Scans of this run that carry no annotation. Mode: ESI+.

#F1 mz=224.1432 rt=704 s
<mass>79.052 89.040 91.053 93.069 94.071 102.945 102.976 103.056 103.067 116.969 119.051 119.064 121.064 122.041 124.111 137.962 138.084 151.025 155.977 159.966 165.053 171.030 173.133 176.997 177.957 182.975 189.980 200.974</mass>
<abundance>14 10 82 47 6 5 5 17 5 5 6 5 36 5 5 6 5 6 11 5 100 6 5 5 7 6 6 6</abundance>

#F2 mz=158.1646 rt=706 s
<mass>92.947 102.012 102.092 106.991 113.962 120.104 125.003 131.973 132.001 145.978 146.984 148.976 156.140 158.168</mass>
<abundance>13 6 100 23 18 28 23 21 17 13 18 13 6 22</abundance>

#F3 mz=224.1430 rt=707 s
<mass>79.054 84.962 91.053 91.073 93.069 93.083 94.077 103.055 104.060 111.984 118.002 121.026 121.064 143.959 147.045 149.026 159.964 161.974 163.039 163.077 163.145 164.077 165.053 165.081 166.058 194.215 207.045 211.034</mass>
<abundance>6 4 24 7 18 4 5 4 5 5 3 4 40 3 4 5 4 4 6 3 3 3 100 6 4 3 4 3</abundance>

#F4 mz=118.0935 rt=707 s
<mass>88.027 94.065 103.049 105.038 113.856 114.039</mass>
<abundance>97 97 31 100 31 72</abundance>

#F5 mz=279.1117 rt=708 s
<mass>116.952 128.083 135.945 149.023 149.956 150.986 153.948 153.957 158.972 167.032 171.037 173.052 176.984 179.973 183.034 190.962 195.994 196.033 197.069 201.043 202.990 203.005 219.061 220.065 223.049 226.894 238.050 273.889</mass>
<abundance>7 8 24 50 13 7 15 20 12 9 12 12 100 8 19 8 12 12 11 27 7 8 50 11 10 8 9 18</abundance>

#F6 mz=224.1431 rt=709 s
<mass>75.029 77.040 91.053 92.056 93.069 95.049 98.946 103.067 118.089 119.047 121.065 123.105 151.025 157.982 159.972 161.964 161.975 165.055 165.079 166.056 169.033 169.041 177.958 192.102 195.089 196.976 202.995 209.012</mass>
<abundance>7 6 46 12 43 11 8 12 8 10 32 6 7 7 7 9 9 100 12 12 11 9 6 6 32 13 7 7</abundance>

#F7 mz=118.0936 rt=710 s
<mass>76.931 77.038 92.940 104.927 108.986</mass>
<abundance>100 27 27 27 27</abundance>

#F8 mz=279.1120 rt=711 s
<mass>121.033 125.016 135.947 136.950 148.982 149.013 149.024 150.020 153.957 154.071 163.975 167.036 176.989 177.986 178.973 178.989 178.999 181.902 194.996 197.010 199.079 207.094 215.896 219.055 223.055 236.040 258.070 273.916</mass>
<abundance>47 18 46 39 25 47 100 25 28 35 31 53 54 42 23 48 38 19 35 24 19 19 32 93 32 23 19 31</abundance>

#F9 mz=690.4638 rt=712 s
<mass>102.092 118.089 143.028 168.059 183.082 184.092 187.109 201.092 201.130 202.101 202.120 204.086 220.148 346.241 496.955 514.751 545.912 555.099 624.058 628.379 628.411 628.443 628.639 629.433 630.418 646.422 647.427 686.193</mass>
<abundance>4 6 2 7 27 4 2 100 3 12 3 3 2 2 3 3 2 2 2 2 15 3 3 6 3 11 9 2</abundance>

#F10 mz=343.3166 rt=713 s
<mass>95.087 104.047 111.138 114.959 118.934 160.957 176.928 188.065 193.145 201.096 223.902 225.890 229.016 239.754 240.233 240.249 240.269 241.236 242.228 243.973 250.995 261.010 261.963 272.953 274.138 284.941 300.924 327.060</mass>
<abundance>4 3 2 3 2 3 2 2 3 3 3 3 3 3 100 20 8 19 3 5 3 4 3 2 2 3 5 3</abundance>

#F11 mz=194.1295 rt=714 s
<mass>89.037 90.042 92.901 95.897 103.060 104.066 105.069 107.050 108.057 109.950 117.938 117.961 118.940 119.082 124.999 133.062 135.045 136.048 138.071 147.000 149.972 152.017 156.990 158.082 168.958 176.985 194.127 194.130</mass>
<abundance>5 6 5 5 11 6 5 69 6 9 5 4 6 6 8 27 100 17 12 4 5 5 5 6 5 5 14 11</abundance>

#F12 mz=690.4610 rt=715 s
<mass>99.051 102.089 118.086 178.119 183.086 183.105 184.084 200.109 201.092 202.097 203.088 246.088 246.108 408.730 500.973 503.927 604.776 628.411 629.402 629.422 629.442 646.427 647.422</mass>
<abundance>2 2 11 2 16 3 4 3 100 12 3 6 3 2 2 2 2 11 4 5 2 10 9</abundance>

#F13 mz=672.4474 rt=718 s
<mass>110.086 118.086 143.022 143.032 202.099 267.173 319.115 341.048 377.166 404.198 452.290 488.246 595.374 609.743 610.371 610.406 611.373 611.402 611.415 628.414 628.450 628.483 629.378 629.417 629.491 629.552 630.376 630.413</mass>
<abundance>5 23 8 12 8 5 10 8 8 6 7 8 8 5 6 55 7 16 10 100 10 8 7 60 9 5 6 17</abundance>

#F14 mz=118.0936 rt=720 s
<mass>90.051 94.944 95.957 107.024 112.965 114.045</mass>
<abundance>29 66 66 100 60 83</abundance>

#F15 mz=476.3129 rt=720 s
<mass>115.087 130.054 133.100 140.065 176.938 210.905 221.091 237.121 255.898 264.947 271.914 304.258 304.280 305.950 311.854 316.861 319.160 335.259 335.286 344.947 365.897 396.996 404.458 428.375 432.822 448.344 468.772 468.875</mass>
<abundance>22 23 26 21 23 21 23 24 24 26 22 90 73 21 27 30 24 100 27 25 21 22 24 25 23 32 23 22</abundance>

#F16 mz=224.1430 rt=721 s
<mass>89.089 91.055 91.072 92.056 93.031 93.070 108.914 119.047 119.126 121.058 122.036 132.966 133.980 141.931 148.961 153.102 155.975 159.115 165.055 166.060 177.097 178.054 188.967 196.962 196.975 201.982 204.030 207.081</mass>
<abundance>8 45 9 17 8 84 8 9 8 14 14 15 8 8 8 9 14 11 100 12 8 8 8 9 17 8 9 8</abundance>

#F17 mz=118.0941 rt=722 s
<mass>84.109 99.947 103.066 114.045</mass>
<abundance>27 100 100 59</abundance>

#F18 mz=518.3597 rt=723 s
<mass>98.987 139.083 202.025 207.037 213.058 218.068 227.001 237.923 239.088 262.255 264.885 268.046 316.869 335.238 335.265 335.308 336.266 363.879 367.926 373.937 396.798 403.790 414.083 424.742 431.253 449.843 460.152 464.678</mass>
<abundance>23 24 32 24 29 22 21 21 23 26 23 24 26 29 100 23 29 30 25 22 25 23 23 29 24 24 24 23</abundance>

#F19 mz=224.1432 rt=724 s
<mass>77.037 79.052 86.952 91.054 93.072 96.041 103.053 107.084 116.972 121.063 132.958 132.970 133.980 135.043 137.984 143.967 148.961 155.020 155.981 163.031 165.055 166.060 171.032 195.964 196.000 209.002 214.986 222.113</mass>
<abundance>10 6 4 55 39 4 5 4 4 32 13 4 5 5 5 5 6 6 4 6 100 13 4 6 6 6 5 12</abundance>

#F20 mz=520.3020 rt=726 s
<mass>98.987 106.053 109.066 122.105 135.123 145.093 155.149 173.992 193.944 200.107 243.216 260.055 261.220 310.854 317.244 334.978 335.258 335.290 335.751 336.237 336.261 340.930 348.254 366.254 372.042 415.226 416.238 518.334</mass>
<abundance>20 10 5 4 5 5 5 5 5 5 6 7 13 5 5 5 100 10 6 5 10 5 14 5 5 14 5 6</abundance>

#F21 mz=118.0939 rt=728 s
<mass>89.038 90.949 96.033 97.971 105.040 113.967</mass>
<abundance>35 17 33 13 100 19</abundance>

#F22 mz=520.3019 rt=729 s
<mass>81.071 147.078 163.085 184.075 233.224 249.046 282.885 300.847 304.918 312.116 316.072 318.947 335.255 335.286 336.265 337.332 343.118 347.817 348.250 374.041 392.765 415.222 421.807 430.827 469.873 470.845 478.851 507.080</mass>
<abundance>17 10 11 14 12 11 13 13 12 11 14 10 100 22 25 10 11 14 35 12 11 16 11 11 12 11 16 11</abundance>

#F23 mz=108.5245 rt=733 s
<mass>86.459 87.013 96.143 96.536 105.039 106.016</mass>
<abundance>19 37 14 43 51 100</abundance>

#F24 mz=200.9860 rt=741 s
<mass>72.935 84.960 88.965 91.054 102.969 106.942 114.981 116.975 126.963 131.974 132.050 132.960 132.979 133.999 136.991 148.960 148.976 148.995 150.977 152.024 155.974 156.012 159.970 171.976 175.043 176.985 177.976 182.981</mass>
<abundance>24 82 21 23 23 30 43 28 27 80 22 100 26 29 22 41 26 30 24 26 25 22 26 23 24 32 22 33</abundance>

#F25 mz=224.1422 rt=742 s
<mass>90.042 91.054 92.055 93.070 119.064 120.060 121.064 122.066 123.083 129.963 132.975 136.055 155.975 157.987 161.968 163.126 165.057 165.076 165.093 166.058 175.998 177.954 179.971 180.176 195.994 201.993 206.931 222.114</mass>
<abundance>7 58 9 58 8 8 43 8 9 9 7 7 18 7 7 8 100 13 8 14 8 14 13 8 8 9 7 8</abundance>

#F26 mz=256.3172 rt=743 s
<mass>106.940 117.970 131.976 134.979 135.969 140.945 142.973 144.172 149.090 171.028 174.987 178.986 190.962 191.001 191.144 194.072 208.883 210.916 219.019 225.070 226.915 226.950 228.904 231.983 233.899 240.945 250.961 251.907</mass>
<abundance>30 55 29 32 66 28 39 100 31 30 40 30 30 27 30 28 41 30 60 30 29 28 53 51 73 29 38 59</abundance>

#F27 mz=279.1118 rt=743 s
<mass>90.951 105.032 121.027 132.993 136.951 149.010 149.026 150.116 153.955 160.963 166.972 167.031 167.079 173.062 176.983 178.009 179.001 179.037 183.033 186.021 201.048 203.004 203.021 209.890 214.022 219.056 221.007 234.985</mass>
<abundance>15 14 26 14 21 14 76 14 31 14 15 29 14 14 60 14 25 15 25 15 28 29 14 14 15 100 26 15</abundance>

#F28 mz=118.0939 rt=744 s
<mass>86.107 88.970 98.046 102.055 105.038 106.014 107.018 115.049</mass>
<abundance>82 62 100 54 95 90 74 90</abundance>

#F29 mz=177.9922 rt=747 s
<mass>71.943 91.050 94.896 94.914 114.903 116.985 119.027 119.052 122.017 125.003 132.957 132.973 134.986 137.045 137.057 142.118 149.023 150.958 155.930 155.974</mass>
<abundance>4 69 7 10 22 18 18 34 18 15 22 18 17 24 13 6 100 12 12 18</abundance>

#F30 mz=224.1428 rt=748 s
<mass>77.036 79.053 91.055 91.961 92.056 93.072 94.074 99.016 103.058 105.940 119.046 120.054 121.053 121.064 142.969 147.947 148.986 149.023 165.054 165.155 166.058 166.068 167.033 167.967 171.972 171.998 178.122 222.113</mass>
<abundance>5 9 71 6 6 43 6 5 6 6 6 9 7 35 5 6 5 58 100 6 7 6 9 5 5 5 8 10</abundance>

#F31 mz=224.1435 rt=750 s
<mass>79.056 91.055 92.057 93.070 95.049 103.053 103.067 117.982 119.054 119.073 121.061 121.082 132.956 148.964 149.026 153.091 156.977 159.951 163.077 165.054 165.074 177.060 177.966 179.119 182.963 186.935 189.025 193.209</mass>
<abundance>23 100 12 80 10 21 10 11 21 16 59 10 17 27 29 11 10 14 11 90 23 11 11 17 11 10 11 10</abundance>

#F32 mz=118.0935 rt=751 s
<mass>76.933 86.097 113.959 115.007</mass>
<abundance>68 100 46 82</abundance>

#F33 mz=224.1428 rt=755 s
<mass>79.055 82.036 91.055 93.068 94.074 103.052 105.044 105.066 113.970 118.062 119.049 120.957 121.065 132.960 139.063 155.975 156.992 163.033 163.079 165.055 166.057 171.970 177.981 178.125 183.962 196.103 200.971 219.889</mass>
<abundance>13 9 73 68 10 9 18 9 9 10 9 9 52 16 8 14 18 20 10 100 44 8 16 11 10 9 9 8</abundance>

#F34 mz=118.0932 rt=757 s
<mass>85.943 90.952 102.055 112.969 114.062 115.968</mass>
<abundance>51 100 62 49 62 82</abundance>

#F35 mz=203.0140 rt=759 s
<mass>84.961 102.971 103.953 114.948 114.959 115.981 119.086 119.951 122.968 132.969 133.974 134.976 135.977 143.994 145.086 146.963 147.047 148.972 150.952 151.985 154.802 158.007 160.976 162.971 179.977 180.018 183.983 185.123</mass>
<abundance>15 19 18 20 15 19 20 16 15 27 100 30 15 20 19 36 18 18 20 19 15 15 18 15 28 15 22 15</abundance>

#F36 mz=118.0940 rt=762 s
<mass>104.922 105.035 106.037 111.983</mass>
<abundance>30 100 23 51</abundance>

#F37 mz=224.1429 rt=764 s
<mass>78.037 89.057 91.054 93.068 94.073 105.047 115.966 118.044 119.089 120.057 121.066 121.075 122.067 132.994 149.023 155.977 163.039 163.042 165.054 165.080 166.060 171.016 175.984 177.974 179.128 196.983 200.971 224.144</mass>
<abundance>9 7 58 50 13 11 10 7 7 9 21 7 7 8 8 29 13 16 100 16 34 9 8 13 9 8 8 18</abundance>

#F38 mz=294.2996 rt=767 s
<mass>79.063 109.102 119.092 122.010 135.971 148.963 149.021 153.990 157.991 165.205 168.056 196.927 211.018 223.916 230.009 231.968 237.899 244.928 247.898 247.969 248.013 248.882 252.270 254.907 269.888 269.909 270.958 284.047</mass>
<abundance>62 52 55 52 76 50 100 59 60 55 62 52 62 62 50 67 55 52 64 76 64 74 55 55 52 50 60 50</abundance>

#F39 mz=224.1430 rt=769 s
<mass>79.053 91.053 92.049 92.059 93.071 94.066 102.948 114.960 116.972 117.081 119.051 120.046 120.049 121.053 121.065 132.050 132.964 147.826 149.023 149.981 165.054 166.001 175.228 177.960 180.010 196.099 201.000 224.143</mass>
<abundance>11 100 34 20 91 28 10 17 28 10 46 43 55 49 50 12 30 11 13 11 99 12 11 12 11 19 11 38</abundance>

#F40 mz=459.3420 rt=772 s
<mass>95.083 107.084 135.117 149.049 161.108 161.128 165.167 171.082 201.128 214.127 243.139 261.143 277.213 278.218 281.897 329.798 353.373 377.153 379.292 395.293 407.287 413.297 414.312 423.272 424.290 424.307 430.106 441.302</mass>
<abundance>18 20 31 13 12 13 31 15 25 14 24 25 30 13 13 15 15 13 14 15 17 49 32 45 40 13 14 100</abundance>

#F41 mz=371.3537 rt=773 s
<mass>93.071 109.104 115.088 116.989 128.115 154.083 178.125 187.063 195.140 205.948 219.145 226.888 230.887 236.883 256.006 268.264 268.287 269.255 269.267 275.887 288.877 305.886 310.903 315.864 330.031 335.151 346.866 354.306</mass>
<abundance>2 2 4 3 2 2 3 3 3 3 3 2 2 3 3 100 10 10 10 2 4 3 2 2 3 2 3 3</abundance>

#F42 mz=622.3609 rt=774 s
<mass>100.096 125.068 140.069 179.048 183.029 187.886 195.118 199.127 207.067 245.985 308.088 313.274 363.791 442.316 467.133 497.757 503.984 515.147 526.031 530.714 536.276 540.138 542.277 545.883 560.676 561.694 568.871 620.415</mass>
<abundance>35 37 100 34 37 39 36 42 35 35 63 34 35 63 37 42 47 35 37 46 40 61 40 48 44 39 39 47</abundance>

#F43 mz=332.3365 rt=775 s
<mass>128.986 130.082 144.995 151.986 167.889 191.183 199.863 204.973 217.065 217.927 224.934 250.941 251.948 262.888 267.077 268.917 277.213 284.889 286.884 286.924 288.877 290.051 296.296 306.853 309.886 309.953 314.304 332.337</mass>
<abundance>15 14 14 16 15 16 28 16 16 16 14 22 19 15 16 22 22 21 84 23 16 16 100 15 15 25 66 35</abundance>

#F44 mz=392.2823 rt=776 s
<mass>91.052 94.065 96.083 129.040 134.105 149.023 167.035 169.105 179.083 181.011 183.117 192.905 195.118 207.121 209.131 252.891 259.243 266.910 276.271 276.296 277.274 281.998 347.886 349.890 352.985 375.306 375.330 376.305</mass>
<abundance>10 13 10 7 7 20 21 10 8 6 9 9 10 8 10 7 40 9 72 20 8 15 18 8 7 100 9 7</abundance>

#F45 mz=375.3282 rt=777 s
<mass>114.050 142.077 157.100 179.093 190.081 194.014 197.125 203.139 206.207 210.181 210.923 221.130 224.874 225.881 227.111 231.898 249.167 249.175 251.174 251.190 281.989 302.046 310.842 318.935 333.035 345.846 351.870 375.325</mass>
<abundance>25 25 41 37 28 28 23 25 25 24 24 38 25 42 28 25 32 33 38 35 100 25 38 24 29 27 28 67</abundance>

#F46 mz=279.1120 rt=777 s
<mass>113.014 115.982 118.084 118.947 121.028 129.068 134.020 142.980 148.985 149.022 149.038 153.951 158.974 171.035 176.983 177.992 194.982 201.048 207.017 219.057 219.086 219.866 224.932 238.049 240.005 253.907 255.937 257.905</mass>
<abundance>18 31 42 25 23 23 25 20 31 83 19 33 19 33 67 22 18 77 20 100 19 19 31 29 22 22 25 19</abundance>

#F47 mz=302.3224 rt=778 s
<mass>113.060 117.065 119.014 165.089 173.008 208.884 209.884 231.886 233.898 236.878 238.150 238.912 241.878 247.912 251.911 256.884 257.918 259.893 271.924 279.906 283.263 284.297 284.323 285.296 286.297 286.939 293.141 300.348</mass>
<abundance>7 8 8 9 8 9 12 8 15 8 9 14 8 7 10 11 7 12 8 12 7 100 11 15 13 8 7 8</abundance>

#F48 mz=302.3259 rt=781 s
<mass>91.054 93.071 97.091 101.939 113.061 143.996 148.967 186.109 190.994 199.151 199.918 210.931 212.235 216.051 220.885 228.895 228.931 230.873 233.893 238.916 242.037 248.880 248.952 278.083 284.298 284.318 294.721 302.325</mass>
<abundance>85 37 27 25 69 24 25 25 25 25 25 25 34 25 49 48 24 26 34 48 30 25 25 26 100 24 34 33</abundance>

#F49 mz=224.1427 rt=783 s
<mass>77.039 91.054 92.064 93.070 96.935 104.050 116.970 117.981 118.087 118.956 119.969 121.030 121.063 132.966 135.043 135.059 146.984 148.047 148.964 161.966 163.039 163.073 164.101 165.051 166.062 177.959 206.073 213.888</mass>
<abundance>14 92 21 79 10 9 15 10 9 10 10 12 78 14 9 11 11 10 11 10 17 9 9 100 18 18 14 9</abundance>

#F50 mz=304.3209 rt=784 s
<mass>91.055 91.063 92.057 106.065 107.021 117.071 148.958 161.990 173.060 202.964 212.233 212.242 212.255 213.239 217.015 227.904 228.891 230.869 235.908 236.049 238.879 242.893 248.900 255.299 260.891 284.318 298.875 304.320</mass>
<abundance>71 19 26 17 21 18 19 21 22 22 100 97 26 20 18 24 19 27 19 19 33 18 24 22 21 18 18 35</abundance>

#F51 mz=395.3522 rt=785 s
<mass>116.068 117.073 168.934 178.037 184.070 191.931 206.949 229.902 232.974 270.948 276.905 284.912 322.833 333.315 342.990 347.893 348.836 349.843 349.911 351.839 351.907 352.879 368.816 369.837 372.878 377.302 378.295 385.157</mass>
<abundance>100 56 41 49 41 56 42 77 47 45 48 45 81 44 42 59 53 64 53 95 42 49 44 64 52 44 70 44</abundance>
